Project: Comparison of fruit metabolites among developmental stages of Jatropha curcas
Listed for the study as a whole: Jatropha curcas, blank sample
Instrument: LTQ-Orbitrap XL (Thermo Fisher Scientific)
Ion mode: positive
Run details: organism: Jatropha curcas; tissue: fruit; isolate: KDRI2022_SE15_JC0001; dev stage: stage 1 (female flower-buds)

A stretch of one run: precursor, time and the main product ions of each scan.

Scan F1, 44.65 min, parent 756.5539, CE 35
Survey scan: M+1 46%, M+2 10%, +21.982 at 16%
737.353:100 738.285:85 500.338:76 478.429:64 643.569:61 496.368:60 697.318:45 644.421:23 719.297:20 615.383:20 642.933:19 419.443:18 711.643:17 601.616:16 573.267:15 651.385:15 545.457:14 739.370:13 518.191:13 685.402:13 262.320:11 428.142:10

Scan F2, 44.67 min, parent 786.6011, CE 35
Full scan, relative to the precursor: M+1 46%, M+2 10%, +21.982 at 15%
502.377:100 767.117:62 506.516:51 524.550:44 768.435:38 736.233:32 643.252:30 672.608:28 769.439:28 766.086:27 673.518:27 448.379:22 525.562:20 541.624:20 520.351:20 503.443:19 558.899:18 767.802:18 388.330:18 293.346:18 461.332:17 740.295:17

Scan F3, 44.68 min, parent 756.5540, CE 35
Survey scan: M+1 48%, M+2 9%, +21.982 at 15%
738.298:100 500.340:100 697.366:85 737.310:83 496.316:67 478.650:32 573.530:29 601.560:23 643.357:19 645.050:17 471.043:17 426.167:15 739.290:14 518.370:14 354.071:11 739.949:11 456.209:11 740.982:11 625.592:11 644.363:10 557.361:9 626.276:9

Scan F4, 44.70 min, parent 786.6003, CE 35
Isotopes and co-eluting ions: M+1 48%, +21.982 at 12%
524.246:100 672.469:90 767.328:71 502.447:57 503.426:43 506.353:42 657.596:36 766.436:35 725.428:34 589.332:31 687.692:30 673.363:30 464.170:29 643.241:27 520.027:27 771.452:25 448.273:24 507.338:21 769.829:21 770.458:20 631.304:19 319.244:19

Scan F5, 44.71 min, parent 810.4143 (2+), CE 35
737.024:100 802.080:70 680.133:69 736.349:46 1164.437:22 788.196:22 1165.536:21 666.198:19 722.697:17 680.893:11 1065.453:10 1221.484:9 1222.559:9 1066.461:9 793.638:6 1166.536:6 723.532:5 994.420:5 802.994:5 789.021:4 308.205:3 995.402:3

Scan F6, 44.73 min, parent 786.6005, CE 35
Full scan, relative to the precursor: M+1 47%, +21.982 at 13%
524.302:100 506.392:82 767.310:66 502.800:52 558.801:46 727.464:39 768.270:37 769.395:34 672.504:31 501.986:30 771.480:28 525.327:27 759.614:27 724.278:23 503.543:22 673.528:22 447.180:21 458.857:20 548.072:18 675.394:16 448.197:15 685.224:15

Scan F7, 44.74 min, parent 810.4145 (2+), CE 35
737.050:100 680.500:47 736.323:45 802.495:43 801.795:38 679.822:28 1164.482:21 666.178:20 1165.493:20 788.683:17 723.057:14 1066.458:10 1222.500:9 1065.448:9 787.955:8 1221.557:7 722.335:6 1166.469:5 793.849:5 994.328:5 995.353:4 308.176:4

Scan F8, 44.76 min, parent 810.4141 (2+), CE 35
736.422:100 737.115:99 680.127:91 1164.485:32 788.149:29 666.135:22 1165.518:19 802.061:19 722.415:15 681.109:15 1065.431:13 723.141:12 1221.474:11 1222.546:9 1066.438:8 1166.515:7 794.129:7 793.357:7 801.314:7 750.442:7 727.806:7 994.344:5

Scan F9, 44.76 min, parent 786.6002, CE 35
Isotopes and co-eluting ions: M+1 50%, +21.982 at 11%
524.280:100 502.578:63 768.719:58 506.459:57 672.655:55 766.277:49 644.081:41 554.544:36 738.986:35 603.725:31 767.472:31 549.077:30 604.552:27 743.373:25 635.215:24 751.602:23 525.310:23 503.380:23 769.519:22 485.399:20 686.262:20 667.508:19

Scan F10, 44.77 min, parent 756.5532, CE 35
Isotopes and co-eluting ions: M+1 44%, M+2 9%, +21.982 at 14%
500.305:100 465.365:99 737.390:96 496.465:80 533.463:70 697.587:46 738.325:44 644.470:31 643.577:30 478.417:28 711.323:24 573.639:24 518.392:24 620.791:23 696.749:21 693.213:18 508.183:17 404.060:15 583.943:15 658.418:15 572.786:15 718.956:14

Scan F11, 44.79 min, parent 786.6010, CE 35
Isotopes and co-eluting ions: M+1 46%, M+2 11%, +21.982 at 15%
502.538:100 766.733:66 503.453:65 524.379:55 506.367:48 672.508:40 547.813:30 725.244:27 767.788:22 728.345:19 723.654:18 501.890:18 726.449:17 603.516:15 673.527:15 769.283:14 739.137:14 462.219:14 489.355:13 294.352:13 741.795:13 443.524:12

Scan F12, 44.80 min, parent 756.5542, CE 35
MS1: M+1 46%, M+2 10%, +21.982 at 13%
465.252:100 533.325:75 500.438:55 737.202:50 697.241:38 496.241:28 738.146:20 478.367:17 553.592:10 644.461:9 696.052:8 473.535:7 573.455:7 304.304:6 474.872:5 603.684:5 723.520:5 512.048:4 710.905:4 665.125:4 719.529:4 499.415:4

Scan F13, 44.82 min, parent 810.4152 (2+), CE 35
736.556:100 680.507:33 679.832:28 737.542:22 1164.437:19 788.073:15 801.788:13 1165.522:12 722.674:12 1065.470:8 666.588:8 665.840:7 793.485:7 1221.512:7 750.225:6 1066.445:5 1222.524:4 727.957:4 994.394:4 1166.482:4 723.603:4 789.016:4

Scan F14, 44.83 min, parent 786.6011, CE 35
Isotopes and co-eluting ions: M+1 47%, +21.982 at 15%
502.445:100 507.238:76 766.352:71 767.286:52 672.430:44 524.306:42 768.445:41 759.951:38 506.278:37 603.668:36 503.446:32 769.056:31 461.439:26 486.154:26 485.115:25 674.323:24 741.560:20 520.763:20 731.572:20 760.697:18 588.493:18 494.578:17

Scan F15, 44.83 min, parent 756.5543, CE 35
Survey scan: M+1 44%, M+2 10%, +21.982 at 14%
533.386:100 465.254:51 696.960:12 738.495:11 496.184:9 500.399:8 478.156:8 737.579:8 697.647:6 553.820:6 680.707:6 696.199:5 710.254:5 720.470:5 573.388:4 248.942:4 693.196:4 740.079:4 734.502:4 677.761:4 657.693:3 643.454:3

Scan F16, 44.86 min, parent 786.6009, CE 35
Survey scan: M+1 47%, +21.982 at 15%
502.280:100 766.398:69 767.381:68 524.374:54 507.401:51 560.031:44 503.443:42 724.325:37 673.490:36 485.424:35 506.309:34 768.881:31 484.184:29 675.484:29 672.454:29 708.927:29 635.966:28 603.357:27 450.275:27 768.234:27 769.615:26 403.408:26

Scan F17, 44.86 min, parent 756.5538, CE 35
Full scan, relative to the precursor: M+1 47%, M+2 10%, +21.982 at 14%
533.433:100 465.368:65 737.282:47 500.329:26 464.763:26 496.277:18 738.413:15 478.555:14 696.627:11 644.666:8 553.575:7 697.472:6 636.714:6 741.478:5 573.538:5 315.324:5 551.539:4 472.338:4 265.267:3 477.890:3 729.250:3 239.041:3

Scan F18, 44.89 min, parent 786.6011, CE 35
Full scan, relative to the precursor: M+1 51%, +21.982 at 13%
548.370:100 725.516:71 524.269:65 767.608:65 506.307:49 769.492:42 672.482:37 763.989:34 502.320:32 520.386:31 485.314:29 445.998:25 447.338:24 453.029:22 571.159:21 605.407:20 766.926:20 724.581:20 500.536:20 673.452:18 525.232:18 473.522:18

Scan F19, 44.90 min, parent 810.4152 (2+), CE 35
736.683:100 680.171:58 801.820:38 802.539:25 1164.492:17 1165.543:16 737.459:15 722.723:15 666.114:14 788.173:14 681.062:10 1221.576:8 1065.449:7 1222.558:6 1066.421:5 789.004:5 793.358:5 794.239:4 1166.542:4 994.405:4 308.160:3 727.789:3

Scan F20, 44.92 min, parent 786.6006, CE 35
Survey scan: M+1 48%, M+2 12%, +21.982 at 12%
502.396:100 524.345:79 767.390:56 672.213:54 503.303:42 769.293:27 766.353:26 768.233:24 472.174:22 506.354:20 547.969:17 603.659:17 644.929:16 381.233:14 332.325:14 727.824:14 751.365:13 612.384:13 464.135:12 485.072:12 750.508:12 520.293:11

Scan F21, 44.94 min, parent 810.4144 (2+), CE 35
736.429:100 737.059:98 680.046:89 666.194:31 1164.494:28 801.767:26 722.645:24 1165.494:23 788.065:22 681.097:20 1065.435:13 1221.500:12 1066.531:11 1222.560:8 750.297:8 793.722:8 994.391:7 1166.509:7 738.062:7 727.901:5 792.916:5 308.140:5

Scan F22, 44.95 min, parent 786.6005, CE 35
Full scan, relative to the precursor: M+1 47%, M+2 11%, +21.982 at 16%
524.307:100 768.967:91 502.387:89 548.287:68 672.637:60 766.885:54 767.868:44 740.352:41 506.380:38 561.099:35 673.583:32 674.688:28 643.230:28 687.446:25 505.729:23 559.448:23 553.367:23 554.474:22 759.706:22 727.568:22 457.161:22 445.061:22

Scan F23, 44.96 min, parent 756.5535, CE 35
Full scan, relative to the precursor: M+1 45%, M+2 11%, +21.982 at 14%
533.274:100 465.261:95 500.486:46 478.527:33 738.423:29 496.410:28 737.425:21 573.417:12 697.290:11 739.175:11 679.700:8 703.336:7 690.307:6 700.240:6 601.632:6 347.382:5 709.824:5 591.461:5 592.175:5 495.205:5 554.554:5 518.033:5

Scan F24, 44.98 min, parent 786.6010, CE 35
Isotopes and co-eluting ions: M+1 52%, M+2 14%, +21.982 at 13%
506.472:100 673.647:90 524.337:80 767.433:73 769.496:66 485.502:65 768.440:56 725.516:46 672.447:43 766.652:43 554.798:36 742.207:35 674.749:34 472.388:32 503.343:30 765.656:29 320.192:29 743.313:29 697.769:28 762.471:28 607.350:26 352.124:24

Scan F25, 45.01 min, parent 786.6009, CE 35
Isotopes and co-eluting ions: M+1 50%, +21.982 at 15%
502.281:100 672.385:81 506.476:67 524.536:64 767.477:57 766.451:54 726.244:53 519.746:44 725.140:43 553.641:42 728.577:35 503.450:33 713.531:32 675.488:30 612.194:29 485.265:27 768.531:26 603.096:25 751.217:24 463.721:23 688.390:23 769.168:22

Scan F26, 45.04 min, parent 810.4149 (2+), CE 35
736.586:100 679.813:28 680.572:23 1164.484:17 788.163:16 737.568:16 801.797:14 666.063:13 1165.520:12 723.018:9 1221.507:8 1065.449:8 793.190:6 722.328:5 750.373:5 994.351:4 1222.640:4 1066.476:4 728.052:3 666.965:3 681.452:3 1166.475:3

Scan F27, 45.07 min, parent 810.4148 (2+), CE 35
736.584:100 680.043:48 1164.528:19 737.614:15 666.105:14 801.736:11 1165.535:11 723.069:10 788.618:10 680.880:9 1065.415:8 1221.484:8 787.783:8 722.333:6 1222.519:5 750.323:5 994.405:5 794.131:5 681.630:4 667.126:4 1066.428:4 793.110:4

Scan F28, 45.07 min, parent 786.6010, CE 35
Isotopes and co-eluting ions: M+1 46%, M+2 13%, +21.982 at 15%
502.222:100 748.037:51 524.328:41 506.267:32 767.589:30 671.938:30 754.639:27 603.558:26 766.855:25 555.863:24 672.630:24 768.772:23 644.607:22 731.341:22 485.381:22 766.206:21 525.247:20 548.392:20 674.675:18 712.474:18 752.206:17 662.116:17

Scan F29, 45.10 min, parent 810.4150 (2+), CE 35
736.566:100 680.487:31 679.835:27 737.523:21 1164.480:19 801.704:15 1165.428:15 666.091:14 722.593:12 787.869:12 750.344:8 1221.540:7 1065.353:7 788.648:7 793.591:6 994.302:5 1222.515:4 1066.521:4 1166.487:4 308.174:3 802.424:3 723.403:3

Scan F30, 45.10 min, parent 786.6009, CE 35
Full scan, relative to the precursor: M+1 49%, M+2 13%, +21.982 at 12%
502.580:100 767.364:34 672.203:33 523.969:29 524.719:27 503.407:22 769.192:21 525.440:20 697.333:18 553.672:17 726.517:15 506.362:15 766.717:14 673.459:14 727.228:14 728.786:14 598.857:13 604.536:13 306.320:12 631.189:12 544.360:11 447.951:11

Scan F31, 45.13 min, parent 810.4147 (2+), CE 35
737.168:100 736.336:87 680.586:45 679.871:44 1164.509:30 788.025:23 666.067:22 801.748:20 1165.536:19 723.099:15 1065.463:12 1221.536:12 750.354:10 722.323:9 1222.637:9 793.202:8 1066.443:8 1166.537:7 727.719:6 994.418:6 681.622:6 789.100:6

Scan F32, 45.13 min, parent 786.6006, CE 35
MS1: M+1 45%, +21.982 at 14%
502.349:100 524.343:74 672.423:45 506.420:43 767.474:36 769.451:30 766.402:23 768.374:22 749.814:17 754.296:16 727.353:16 603.401:15 743.398:15 525.513:15 723.540:14 671.364:14 696.087:13 738.195:13 587.513:13 750.517:12 726.168:12 621.766:12

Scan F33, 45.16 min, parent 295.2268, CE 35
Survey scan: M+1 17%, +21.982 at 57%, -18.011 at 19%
277.094:100 179.119:7 278.073:2

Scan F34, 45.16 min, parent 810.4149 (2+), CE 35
736.350:100 737.075:98 680.515:53 679.762:40 1164.465:31 801.849:27 788.116:25 722.532:19 1165.528:17 665.845:14 666.576:12 1221.465:12 1065.442:10 1222.565:8 723.430:8 793.615:7 738.017:7 1066.435:7 750.370:7 994.424:7 792.943:6 1166.549:6

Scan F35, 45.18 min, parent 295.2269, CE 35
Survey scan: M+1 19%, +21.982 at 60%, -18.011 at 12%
277.093:100 179.163:6 278.133:2

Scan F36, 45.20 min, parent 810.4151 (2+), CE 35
736.367:100 680.109:100 736.984:75 801.783:53 1164.378:39 666.034:28 802.467:22 1165.473:18 1065.380:18 1221.471:17 787.913:17 722.350:13 788.572:12 723.060:12 793.195:10 1066.467:9 1222.476:9 994.395:7 308.218:5 727.750:5 1166.549:4 794.120:4

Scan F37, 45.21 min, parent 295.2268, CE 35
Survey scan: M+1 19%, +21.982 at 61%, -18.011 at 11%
277.104:100 179.265:6

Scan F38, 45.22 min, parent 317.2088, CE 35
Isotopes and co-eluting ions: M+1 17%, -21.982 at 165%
299.177:100 297.281:54 298.191:52 285.147:39 302.010:28 271.122:28 275.211:19 272.309:19 281.134:18 261.209:18 301.174:16 160.933:15 308.305:15 280.294:14 133.158:14 235.934:14 106.938:12 257.123:11 199.981:10 202.973:8 277.244:7 181.059:7

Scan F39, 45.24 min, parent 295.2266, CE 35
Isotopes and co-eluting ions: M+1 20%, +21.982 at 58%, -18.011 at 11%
277.086:100 179.142:7 278.194:1

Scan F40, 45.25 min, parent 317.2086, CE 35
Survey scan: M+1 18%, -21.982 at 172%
299.039:100 298.127:30 301.965:27 196.149:21 300.249:19 273.089:18 255.299:13 275.967:12 163.053:11 171.035:10 274.344:10 252.127:10 289.312:9 187.045:9 257.322:8 198.975:8 161.098:8 270.802:7 183.202:6 261.283:6 117.110:6 218.885:5

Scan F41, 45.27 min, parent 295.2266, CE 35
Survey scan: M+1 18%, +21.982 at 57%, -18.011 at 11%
277.086:100 179.149:7 278.068:2

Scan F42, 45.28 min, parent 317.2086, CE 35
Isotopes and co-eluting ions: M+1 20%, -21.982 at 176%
299.319:100 297.732:54 253.292:28 281.275:22 302.109:21 255.226:21 258.936:19 295.719:17 205.058:17 135.175:14 273.037:13 275.151:13 212.796:12 294.225:12 243.304:10 231.205:10 232.809:10 230.166:9 296.870:9 286.347:9 197.169:8 180.177:8

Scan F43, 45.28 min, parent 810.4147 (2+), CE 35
736.596:100 801.730:38 679.792:32 680.477:30 1164.491:24 788.102:16 666.062:16 722.631:15 1165.517:14 802.435:10 1065.485:10 1221.433:10 737.443:8 1222.520:6 994.416:6 793.226:5 1066.454:5 308.190:3 727.790:3 789.032:3 794.010:3 671.508:2

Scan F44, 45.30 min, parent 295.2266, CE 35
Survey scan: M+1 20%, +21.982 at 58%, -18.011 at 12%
277.156:100 179.165:7 278.265:1

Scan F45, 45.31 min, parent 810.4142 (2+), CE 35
736.377:100 737.088:90 680.472:52 679.835:48 1164.446:32 722.617:22 1165.530:19 801.758:18 787.836:16 1221.448:14 665.873:14 1065.474:13 666.570:12 788.593:12 1222.519:10 750.349:9 994.399:7 1166.553:7 737.939:7 1066.383:7 727.845:6 794.063:6

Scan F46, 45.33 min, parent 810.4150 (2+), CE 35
736.547:100 680.083:55 737.517:22 788.083:19 1164.426:17 1165.475:15 801.769:14 681.045:12 723.061:9 1065.462:8 1221.523:8 665.762:7 793.224:6 1222.602:6 750.245:5 994.434:5 722.315:5 666.378:5 794.049:5 1066.454:5 1166.549:4 789.052:4

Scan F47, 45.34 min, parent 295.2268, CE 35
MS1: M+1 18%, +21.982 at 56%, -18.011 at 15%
277.115:100 179.158:6 278.236:1 259.310:1

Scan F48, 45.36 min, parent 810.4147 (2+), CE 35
736.345:100 737.068:92 679.852:58 680.533:42 1164.440:34 801.773:24 722.658:24 788.022:23 666.053:21 1221.547:17 1165.444:16 1065.441:12 1222.580:9 1166.497:9 793.133:9 750.396:8 1066.562:7 788.967:7 794.102:7 681.566:6 723.549:6 994.521:5

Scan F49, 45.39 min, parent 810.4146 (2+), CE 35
736.562:100 680.576:33 679.810:28 737.522:19 1164.436:19 666.128:14 722.576:13 1165.512:12 801.712:12 788.697:11 787.763:9 1065.487:9 1221.481:9 793.110:6 750.384:5 1222.622:5 728.093:5 723.575:4 1166.489:4 994.409:4 1066.443:4 308.227:3

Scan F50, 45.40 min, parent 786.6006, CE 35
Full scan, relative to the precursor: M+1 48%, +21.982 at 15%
767.419:100 524.327:86 502.333:76 553.792:49 525.329:47 672.476:47 506.477:44 769.546:42 657.304:42 768.369:42 559.073:42 775.897:38 722.953:32 507.436:31 277.014:30 519.472:29 713.491:27 461.218:27 766.420:24 736.357:24 485.384:24 679.566:22

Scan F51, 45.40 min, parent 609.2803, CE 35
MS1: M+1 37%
398.243:100 449.261:100 448.200:77 397.237:65 578.314:36 195.092:20 366.250:14 437.219:14 369.266:10 577.192:9 365.236:8 436.195:8 236.177:8 368.206:7 196.191:5 592.346:4 593.298:4 337.203:4 237.279:3 224.074:3 174.037:3 435.296:3

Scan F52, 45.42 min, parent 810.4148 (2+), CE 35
736.366:100 737.061:87 680.069:86 1164.455:30 801.810:24 788.095:23 1165.490:19 681.005:18 666.566:15 1065.435:13 1221.568:13 722.343:13 723.106:12 665.813:12 793.188:9 1066.413:8 750.384:8 1222.506:8 1166.495:7 994.373:7 794.019:7 738.023:6

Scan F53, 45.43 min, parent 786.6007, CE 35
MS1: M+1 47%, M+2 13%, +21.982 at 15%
524.427:100 502.372:85 767.479:63 672.508:58 759.487:46 520.695:41 506.290:39 725.497:39 646.045:36 673.479:33 461.503:29 682.598:27 766.468:26 643.487:25 562.230:23 604.532:22 769.511:22 448.306:22 631.759:21 525.414:21 548.317:21 753.471:19

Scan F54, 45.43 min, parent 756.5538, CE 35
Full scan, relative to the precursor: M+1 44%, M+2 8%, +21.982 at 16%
737.264:100 500.378:52 478.366:37 738.368:30 496.369:29 697.412:26 719.573:21 573.484:19 601.378:18 739.271:16 615.267:12 488.275:12 695.415:11 518.390:11 614.543:11 429.280:11 643.471:10 529.634:10 651.380:10 502.693:9 465.233:9 487.269:8

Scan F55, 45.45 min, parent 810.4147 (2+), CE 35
736.560:100 680.105:49 737.518:23 1164.424:20 801.853:15 666.160:14 788.114:13 722.635:12 1165.518:11 681.089:9 1065.462:8 1221.488:8 1222.476:6 750.282:5 793.598:5 1066.472:5 994.391:4 789.105:4 723.719:3 1166.501:3 727.611:3 792.754:3

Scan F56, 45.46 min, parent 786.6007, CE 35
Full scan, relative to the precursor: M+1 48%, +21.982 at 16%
524.579:100 502.448:85 672.504:78 766.619:69 767.566:62 769.461:47 675.186:47 503.258:47 768.504:46 674.241:43 725.582:42 506.380:40 726.520:33 484.403:33 642.901:32 486.221:30 655.275:28 663.726:27 771.162:26 775.866:26 500.362:25 614.202:25

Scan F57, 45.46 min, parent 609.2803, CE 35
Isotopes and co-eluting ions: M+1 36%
449.234:100 398.266:93 448.265:70 397.221:66 578.278:38 195.099:19 366.272:13 437.253:12 436.256:12 369.282:12 236.125:9 368.205:9 365.187:8 577.387:6 196.127:5 592.415:5 237.160:4 593.333:4 337.215:3 224.174:3 367.452:3 435.262:3

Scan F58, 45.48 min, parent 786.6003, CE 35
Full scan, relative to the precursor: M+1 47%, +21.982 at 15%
672.762:100 502.323:69 524.392:45 506.514:45 768.753:38 767.791:37 520.420:35 726.547:33 448.365:33 485.450:32 645.575:29 769.543:27 519.583:24 687.402:23 621.008:23 750.746:20 624.452:20 414.271:19 683.545:19 503.330:19 728.647:18 318.275:18

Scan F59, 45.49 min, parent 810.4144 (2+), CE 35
736.597:100 679.858:31 680.559:28 1164.475:19 787.999:17 801.745:16 737.545:14 1165.473:12 723.049:9 665.790:8 722.359:7 666.618:7 750.347:7 1221.429:6 1065.506:6 1066.498:5 793.743:4 994.462:4 1222.545:4 1166.432:4 308.184:3 789.099:3

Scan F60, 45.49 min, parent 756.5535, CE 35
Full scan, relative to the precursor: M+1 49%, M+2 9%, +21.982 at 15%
737.340:100 500.434:45 496.445:42 738.301:23 478.421:22 697.237:19 573.200:13 643.547:10 720.384:10 738.954:8 576.491:8 636.678:8 487.324:8 465.281:7 719.490:7 665.294:6 611.360:6 486.653:5 361.385:5 533.528:5 543.396:5 553.541:5
